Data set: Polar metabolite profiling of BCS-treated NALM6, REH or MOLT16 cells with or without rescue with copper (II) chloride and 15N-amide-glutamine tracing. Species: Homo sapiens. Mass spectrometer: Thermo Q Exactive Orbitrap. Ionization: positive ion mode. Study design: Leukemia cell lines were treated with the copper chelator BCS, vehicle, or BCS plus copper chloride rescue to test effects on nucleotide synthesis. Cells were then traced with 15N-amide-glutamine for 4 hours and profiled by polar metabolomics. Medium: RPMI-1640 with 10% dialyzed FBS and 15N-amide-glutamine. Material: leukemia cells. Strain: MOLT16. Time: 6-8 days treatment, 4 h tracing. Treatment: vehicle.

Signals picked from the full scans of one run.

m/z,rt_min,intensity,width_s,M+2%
472.129,10.78,1.1e5,55,-
222.982,10.78,1.0e5,9,-
358.075,10.78,8.6e4,21,-
447.066,10.80,4.0e5,12,-
95.060,10.80,1.9e5,43,-
246.000,10.80,1.3e5,22,-
307.025,10.80,9.8e4,7,-
491.089,10.80,9.3e4,16,-
448.107,10.80,8.9e4,10,-
392.128,10.80,8.2e4,9,-
325.063,10.80,8.0e4,15,-
101.071,10.83,3.0e5,191,-
342.042,10.83,2.7e5,28,-
385.026,10.83,2.6e5,13,-
279.081,10.83,1.8e5,27,-
346.075,10.83,1.7e5,35,-
391.035,10.83,1.0e5,9,-
261.021,10.83,9.5e4,9,-
377.165,10.83,8.1e4,16,-
598.000,10.85,3.7e5,31,18
360.053,10.85,3.4e5,22,-
418.108,10.85,9.9e4,28,-
205.082,10.85,9.7e4,16,-
322.112,10.85,8.5e4,13,-
467.101,10.88,1.2e5,16,-
299.036,10.88,1.0e5,10,-
318.080,10.90,6.5e5,18,-
362.069,10.90,3.0e5,15,-
273.036,10.90,1.4e5,16,-
281.037,10.90,1.4e5,15,-
288.082,10.90,1.1e5,16,-
484.129,10.93,4.5e5,22,-
277.054,10.93,1.4e5,21,-
476.115,10.93,9.4e4,12,-
313.142,10.93,8.3e4,24,-
164.103,10.95,3.7e5,7,-
318.092,10.95,3.1e5,18,-
213.087,10.95,3.0e5,21,-
166.090,10.95,2.1e5,12,-
385.037,10.95,1.8e5,15,-
247.092,10.95,1.5e5,9,-
104.107,10.98,5.5e5,44,-
389.079,10.98,4.5e5,21,-
370.037,10.98,1.5e5,10,-
363.102,10.98,1.4e5,46,-
403.097,10.98,1.3e5,47,-
161.056,10.98,1.2e5,21,-
482.996,10.98,1.2e5,7,-
385.086,10.98,1.1e5,18,-
251.185,10.98,1.0e5,502,-
326.047,11.00,1.8e5,21,-
330.043,11.00,1.5e5,15,-
243.060,11.00,1.3e5,29,-
349.123,11.00,1.0e5,12,-
421.334,11.00,9.7e4,189,-
241.045,11.00,8.6e4,30,-
136.062,11.03,1.0e6,7,-
313.066,11.03,7.4e5,16,-
232.081,11.03,6.4e5,24,-
349.086,11.03,5.4e5,25,-
229.045,11.03,3.4e5,12,-
282.081,11.03,2.4e5,25,-
415.097,11.03,1.5e5,15,-
81.998,11.03,1.1e5,12,-
97.027,11.03,1.1e5,10,-
259.044,11.03,1.1e5,13,-
236.124,11.03,8.6e4,15,-
113.023,11.03,8.4e4,7,-
176.103,11.03,7.9e4,28,-
320.060,11.05,5.7e5,73,-
448.119,11.05,5.3e5,19,-
331.076,11.05,5.1e5,22,-
338.071,11.05,4.5e5,43,-
259.055,11.05,3.3e5,16,-
308.060,11.05,2.9e5,31,-
274.055,11.05,2.7e5,19,-
335.059,11.05,1.6e5,18,-
333.092,11.05,1.6e5,28,-
186.017,11.05,1.6e5,15,-
426.067,11.05,1.6e5,12,-
376.086,11.05,1.4e5,49,-
200.056,11.05,1.3e5,19,-
436.119,11.05,1.3e5,16,-
680.474,11.05,1.2e5,98,-
254.086,11.05,9.9e4,41,-
130.159,11.05,8.0e4,77,-
308.097,11.07,7.3e5,25,-
260.076,11.07,6.9e5,15,-
286.055,11.07,3.9e5,18,-
406.005,11.07,3.0e5,13,-
239.139,11.07,2.9e5,207,-
395.091,11.07,2.5e5,69,-
196.061,11.07,2.3e5,13,-
200.041,11.07,2.1e5,19,-
222.061,11.07,2.0e5,19,-
175.072,11.07,1.6e5,10,-
454.997,11.07,1.3e5,16,-
336.103,11.07,1.3e5,18,-
404.080,11.07,1.2e5,7,-
150.128,11.07,1.2e5,136,-
74.060,11.07,1.1e5,502,-
81.045,11.07,1.0e5,183,-
746.096,11.07,1.0e5,9,-
219.050,11.07,1.0e5,7,-
216.018,11.07,9.1e4,13,-
163.072,11.07,8.4e4,64,-
241.067,11.07,8.3e4,16,-
278.049,11.07,7.9e4,15,-
366.101,11.10,6.1e5,19,-
759.969,11.10,5.5e5,22,30
422.035,11.10,5.5e5,15,-
180.051,11.10,4.1e5,12,-
275.039,11.10,3.6e5,16,-
551.954,11.10,3.2e5,21,-
81.999,11.10,2.2e5,12,-
589.043,11.10,2.1e5,19,-
252.071,11.10,1.8e5,22,-
424.108,11.10,1.7e5,40,-
627.946,11.10,1.6e5,21,-
370.096,11.10,1.5e5,53,-
97.029,11.10,1.4e5,10,-
567.060,11.10,1.3e5,12,-
476.101,11.10,1.3e5,16,-
560.923,11.10,1.0e5,12,-
423.032,11.10,9.0e4,7,-
172.142,11.10,8.5e4,501,-
476.033,11.10,8.4e4,18,-
589.009,11.12,8.6e5,16,19
479.114,11.12,2.4e5,31,-
461.103,11.12,2.4e5,13,-
165.051,11.12,2.3e5,21,-
753.965,11.12,1.8e5,18,-
139.018,11.12,1.6e5,28,-
567.968,11.12,1.2e5,21,-
97.991,11.12,1.0e5,28,-
305.060,11.12,9.5e4,12,-
124.024,11.12,9.3e4,12,-
89.071,11.12,7.9e4,41,-
246.985,11.15,7.4e5,40,-
547.000,11.15,2.9e5,18,-
441.065,11.15,2.1e5,28,-
268.065,11.15,2.0e5,15,-
303.046,11.15,1.9e5,23,-
191.019,11.15,1.9e5,12,-
261.060,11.15,1.7e5,28,-
422.092,11.15,1.4e5,58,-
894.044,11.15,1.1e5,12,-
439.019,11.15,8.9e4,28,-
309.100,11.15,8.3e4,16,-
256.263,11.15,8.2e4,409,-
760.579,11.15,7.9e4,30,-
314.107,11.17,3.6e5,19,-
277.066,11.17,3.2e5,28,-
147.092,11.17,1.1e5,231,-
229.034,11.17,9.5e4,12,-
442.062,11.20,7.2e5,32,-
348.069,11.20,7.0e5,21,-
305.049,11.20,2.1e5,21,-
287.039,11.20,1.8e5,19,-
407.128,11.20,1.2e5,53,-
279.070,11.20,1.1e5,22,-
365.100,11.20,1.0e5,15,-
281.098,11.20,9.5e4,50,-
155.034,11.20,9.4e4,12,-
180.045,11.20,7.9e4,10,-
428.035,11.22,5.8e5,28,-
382.077,11.22,2.4e5,24,-
245.076,11.22,2.1e5,18,-
151.097,11.22,8.8e4,499,-
367.034,11.22,8.1e4,28,-
280.065,11.25,4.8e5,18,-
446.021,11.25,1.1e5,31,-
228.232,11.25,9.2e4,467,-
394.107,11.25,8.3e4,32,-
335.071,11.27,4.6e5,16,-
317.060,11.27,2.6e5,21,-
418.108,11.27,1.3e5,16,-
362.082,11.27,1.0e5,24,-
206.114,11.27,9.8e4,25,-
387.063,11.29,4.7e5,46,-
359.069,11.29,3.9e5,15,-
441.079,11.29,1.6e5,38,-
234.041,11.29,1.6e5,46,-
302.048,11.29,1.3e5,32,-
434.105,11.29,1.2e5,12,-
205.155,11.29,1.0e5,19,-
447.018,11.32,4.0e5,40,-
251.087,11.32,3.6e5,19,-
363.066,11.32,3.4e5,16,-
164.056,11.32,1.9e5,29,-
155.082,11.34,1.1e5,49,-
506.126,11.34,9.4e4,18,-
229.045,11.37,1.0e6,42,-
211.035,11.37,2.7e5,12,-
181.025,11.37,2.5e5,12,-
469.000,11.37,8.7e4,34,-
277.102,11.39,5.7e5,12,-
269.037,11.39,5.3e5,12,-
375.113,11.39,1.9e5,15,-
199.035,11.39,1.8e5,15,-
